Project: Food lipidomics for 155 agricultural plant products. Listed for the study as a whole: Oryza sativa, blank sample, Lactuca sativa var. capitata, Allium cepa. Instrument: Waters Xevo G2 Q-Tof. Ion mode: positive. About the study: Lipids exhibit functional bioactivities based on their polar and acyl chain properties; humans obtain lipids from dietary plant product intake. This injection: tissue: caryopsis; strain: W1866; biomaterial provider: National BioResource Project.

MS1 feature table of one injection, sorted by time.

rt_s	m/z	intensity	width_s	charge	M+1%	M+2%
624	195.1215	6.2e2	11	-	-	-
625	199.1719	8.9e2	8	-	-	-
625	371.3114	8.2e2	3	-	-	-
625	227.1249	9.3e2	8	-	-	-
625	123.0827	7.5e2	3	-	-	-
625	428.3784	6.3e2	13	-	-	-
626	129.1024	1.6e3	33	-	-	-
626	420.3154	1.2e3	6	-	-	-
626	427.3843	1.2e3	7	-	-	-
626	151.0907	6.3e2	6	-	-	-
627	850.7921	6.4e2	3	-	-	-
627	981.8238	6.3e2	7	-	-	-
627	399.3527	9.1e2	5	-	-	-
628	932.8508	6.7e2	5	-	-	-
628	1100.9801	9.3e2	4	-	-	-
628	449.3377	8.3e2	6	-	-	-
628	167.1075	6.9e2	6	-	-	-
629	1012.9142	1.2e3	4	-	-	-
629	183.0983	1.1e3	3	-	-	-
629	991.8736	9.5e2	6	-	-	-
629	444.3970	6.2e2	6	-	-	-
630	1012.9302	1.5e3	5	-	-	-
630	1054.9322	1.0e3	5	-	-	-
630	985.7722	7.6e2	7	-	-	-
630	1055.9539	7.0e2	6	-	-	-
630	1059.9900	5.9e2	6	-	-	-
631	151.1014	6.4e2	4	-	-	-
631	1013.9087	1.4e3	6	-	-	-
631	201.1088	7.6e2	7	-	-	-
632	211.1337	7.6e2	11	-	-	-
632	195.1251	8.9e2	4	-	-	-
633	205.0852	6.1e2	8	-	-	-
633	974.8886	8.5e2	5	-	-	-
633	875.7818	7.8e2	6	-	-	-
633	117.0935	7.4e2	3	-	-	-
633	183.1029	7.0e2	4	-	-	-
633	157.0875	5.9e2	7	-	-	-
634	876.7922	1.1e3	8	-	-	-
634	171.1317	6.9e2	5	-	-	-
635	171.1500	1.1e3	13	-	-	-
636	949.8797	1.5e3	6	1	69	-
636	227.1282	1.2e3	13	-	-	-
636	139.0452	1.1e3	5	-	-	-
636	902.8267	7.5e2	11	-	-	-
636	978.9132	6.0e2	7	-	-	-
637	253.1405	6.5e2	7	-	-	-
638	948.8945	1.8e3	14	-	-	-
638	193.1482	1.1e3	6	-	-	-
638	977.9319	9.0e2	7	-	-	-
639	956.7872	5.8e2	6	-	-	-
640	1050.9607	1.0e3	8	1	100	-
641	1031.9290	8.4e2	4	-	-	-
641	207.1495	6.7e2	5	-	-	-
641	171.1452	6.6e2	7	-	-	-
641	171.1047	6.1e2	6	-	-	-
641	872.7757	6.1e2	4	-	-	-
641	900.7896	6.1e2	7	-	-	-
642	974.9036	1.5e3	10	-	-	-
642	1011.9222	9.1e2	6	-	-	-
642	941.8786	7.0e2	7	-	-	-
642	1004.9212	1.6e3	11	-	-	-
642	964.9047	1.5e3	14	-	-	-
642	950.8732	6.9e2	3	-	-	-
643	1077.9940	9.6e2	5	-	-	-
643	1016.9235	8.8e2	9	-	-	-
644	129.1026	1.4e3	20	-	-	-
644	1092.0023	8.5e2	5	-	-	-
644	427.3855	8.0e2	6	-	-	-
644	1031.9594	6.8e2	3	-	-	-
645	999.8799	8.8e2	6	-	-	-
645	1077.9781	8.5e2	10	1	44	-
645	1048.9125	7.2e2	4	-	-	-
645	327.0767	6.1e2	6	-	-	-
645	874.7827	6.3e2	6	-	-	-
645	1091.0054	6.3e2	13	-	-	-
646	1032.9392	8.7e2	12	1	39	80
646	427.3708	1.4e3	5	-	-	-
646	1076.9828	1.4e3	10	-	-	-
646	444.3999	1.2e3	16	-	-	-
646	371.3098	9.9e2	17	-	-	-
646	961.6593	6.1e2	2	-	-	-
651	1000.9212	1.5e3	8	-	-	-
651	1015.9509	8.8e2	5	-	-	-
651	449.3335	8.2e2	6	-	-	-
652	1029.9570	1.5e3	9	-	-	-
652	1016.9501	9.4e2	4	-	-	-
652	1056.9543	8.7e2	8	1	69	-
652	309.2281	7.8e2	8	-	-	-
653	1057.9474	1.7e3	6	-	-	-
653	241.1427	1.0e3	5	-	-	-
653	1104.0038	7.3e2	8	-	-	-
654	986.7886	8.3e2	8	-	-	-
654	922.8666	6.9e2	4	-	-	-
654	950.8948	1.1e3	7	-	-	-
656	267.1539	6.2e2	6	-	-	-
656	155.1058	7.1e2	7	-	-	-
657	169.0866	1.1e3	7	-	-	-
657	384.3382	1.1e3	7	-	-	-
657	211.1347	1.0e3	7	-	-	-
657	399.3496	9.7e2	2	-	-	-
